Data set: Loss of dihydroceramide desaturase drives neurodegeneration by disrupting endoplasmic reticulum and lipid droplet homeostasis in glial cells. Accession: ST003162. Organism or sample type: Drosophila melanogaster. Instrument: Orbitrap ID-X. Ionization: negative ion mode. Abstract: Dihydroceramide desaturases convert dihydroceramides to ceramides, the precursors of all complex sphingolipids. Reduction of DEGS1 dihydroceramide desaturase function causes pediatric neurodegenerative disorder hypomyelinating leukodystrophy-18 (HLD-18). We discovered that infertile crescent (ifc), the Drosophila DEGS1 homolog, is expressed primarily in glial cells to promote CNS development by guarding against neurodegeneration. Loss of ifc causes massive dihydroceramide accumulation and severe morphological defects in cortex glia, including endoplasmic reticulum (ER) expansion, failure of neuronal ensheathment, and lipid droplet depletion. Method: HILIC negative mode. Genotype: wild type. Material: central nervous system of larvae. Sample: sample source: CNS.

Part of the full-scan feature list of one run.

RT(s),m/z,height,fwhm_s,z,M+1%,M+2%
729,416.842,5.9e4,11,-,-,-
730,244.906,1.6e5,11,1,2,5
730,204.913,1.4e5,13,1,2,6
730,116.959,1.2e5,9,-,-,-
730,138.941,5.5e4,7,-,-,-
730,178.934,3.6e4,11,-,-,-
730,91.021,3.3e4,7,-,-,-
732,182.931,1.5e5,9,1,2,5
732,196.938,9.0e4,7,-,-,-
734,116.959,1.7e5,9,1,1,7
734,138.941,5.6e4,9,-,-,-
738,91.022,1.8e5,16,-,-,-
740,99.020,4.4e4,8,-,-,-
747,93.009,1.1e5,12,-,-,-
747,99.020,3.9e4,12,-,-,-
747,126.905,3.9e4,12,-,-,-
747,128.035,3.0e4,23,-,-,-
747,97.041,2.9e4,15,1,5,-
749,174.957,2.9e5,19,-,-,-
749,156.944,3.6e4,21,1,6,-
751,91.022,1.8e5,14,-,-,-
751,91.021,3.9e4,27,-,-,-
751,93.001,3.8e4,62,-,-,-
755,112.985,2.8e4,19,-,-,-
757,88.040,4.1e4,33,-,-,-
759,91.022,1.8e5,13,-,-,-
761,156.946,2.3e5,23,-,-,-
763,91.022,1.8e5,8,-,-,-
763,93.001,3.8e4,25,-,-,-
763,126.905,3.7e4,17,-,-,-
767,174.957,3.2e5,17,-,-,-
769,97.041,3.2e4,31,-,-,-
771,156.946,2.3e5,27,1,1,1
771,93.009,1.3e5,19,1,3,-
772,91.022,1.9e5,64,-,-,-
772,83.025,2.7e4,19,-,-,-
774,112.985,2.9e4,10,-,-,-
776,196.938,4.2e4,8,-,-,-
778,126.905,3.8e4,27,-,-,-
784,93.001,3.8e4,46,-,-,-
786,91.022,1.7e5,10,-,-,-
786,93.009,1.2e5,35,-,-,-
786,93.008,2.6e4,33,-,-,-
790,196.939,3.9e4,37,-,-,-
790,116.928,3.1e4,12,-,-,-
790,112.985,2.8e4,12,-,-,-
790,83.025,2.7e4,15,-,-,-
792,93.009,1.2e5,15,-,-,-
792,94.981,1.1e5,10,-,-,-
796,112.985,2.6e4,13,-,-,-
798,174.957,3.2e5,25,-,-,-
798,156.946,2.3e5,13,1,1,-
798,91.022,1.7e5,13,-,-,-
803,99.020,4.2e4,21,1,3,-
805,126.905,3.5e4,23,-,-,-
805,83.025,2.8e4,23,-,-,-
807,88.040,4.1e4,23,1,3,-
809,94.981,1.1e5,39,-,-,-
809,93.009,1.0e5,8,-,-,-
811,99.020,4.1e4,25,-,-,-
815,97.041,2.9e4,21,-,-,-
817,93.009,1.1e5,12,1,3,-
817,112.985,2.7e4,13,-,-,-
821,174.957,3.1e5,10,-,-,-
821,156.946,2.2e5,10,-,-,-
823,112.985,2.7e4,8,-,-,-
824,126.905,3.4e4,8,-,-,-
826,128.035,3.0e4,74,-,-,-
831,174.957,3.2e5,14,-,-,-
832,126.905,3.2e4,10,-,-,-
840,91.022,1.9e5,12,-,-,-
840,94.981,1.1e5,31,-,-,-
842,174.957,3.5e5,19,1,1,-
842,156.946,2.6e5,27,-,-,-
842,112.985,2.8e4,25,-,-,-
850,99.020,4.0e4,33,-,-,-
852,93.001,3.8e4,33,-,-,-
858,94.981,1.0e5,25,-,-,-
860,91.022,1.8e5,19,-,-,-
861,93.009,8.2e4,16,1,5,-
863,156.946,2.5e5,14,-,-,-
863,93.001,5.0e4,8,1,1,3
863,126.905,3.6e4,17,-,-,-
865,174.957,3.2e5,10,-,-,-
865,91.022,2.3e5,15,-,-,-
865,88.040,4.4e4,68,-,-,-
865,97.041,3.8e4,25,-,-,-
865,83.025,3.7e4,56,-,-,-
865,128.035,3.2e4,52,-,-,-
865,94.993,3.2e4,15,-,-,-
865,98.025,3.1e4,52,-,-,-
865,74.025,3.0e4,35,-,-,-
869,91.021,4.3e4,6,-,-,-
871,93.001,4.2e4,21,-,-,-
873,126.905,3.3e4,14,-,-,-
875,174.957,2.7e5,54,-,-,-
877,93.009,1.0e5,15,-,-,-
877,112.985,2.8e4,35,-,-,-
883,93.009,1.0e5,10,-,-,-
887,83.025,3.0e4,15,-,-,-
891,126.905,3.1e4,21,-,-,-
892,156.946,1.9e5,29,1,1,-
892,97.041,3.2e4,23,-,-,-
892,94.993,2.8e4,17,-,-,-
894,93.001,4.3e4,14,-,-,-
894,88.040,3.7e4,14,-,-,-
898,94.981,1.1e5,12,-,-,-
906,93.009,1.2e5,33,-,-,-
908,88.040,3.9e4,8,-,-,-
908,83.025,3.1e4,31,-,-,-
910,91.022,2.1e5,71,-,-,-
910,94.981,1.1e5,25,-,-,-
910,126.905,3.1e4,12,-,-,-
910,112.985,2.9e4,13,-,-,-
918,88.040,3.9e4,29,-,-,-
919,93.001,4.2e4,21,-,-,-
919,99.020,4.2e4,56,-,-,-
919,126.905,3.1e4,14,-,-,-
921,91.022,1.9e5,14,-,-,-
921,156.946,1.9e5,15,-,-,-
925,93.009,1.1e5,15,-,-,-
925,128.035,3.0e4,25,-,-,-
925,112.985,2.9e4,35,-,-,-
925,98.025,2.6e4,31,-,-,-
929,126.905,3.0e4,10,-,-,-
933,156.946,1.8e5,17,-,-,-
935,93.001,4.5e4,27,-,-,-
935,97.041,3.3e4,31,-,-,-
935,156.944,3.1e4,8,-,-,-
935,83.025,3.0e4,23,-,-,-
943,126.905,2.9e4,17,-,-,-
947,91.022,1.8e5,8,-,-,-
947,93.009,1.2e5,12,-,-,-
950,156.946,1.8e5,8,-,-,-
952,93.001,4.4e4,15,1,2,-
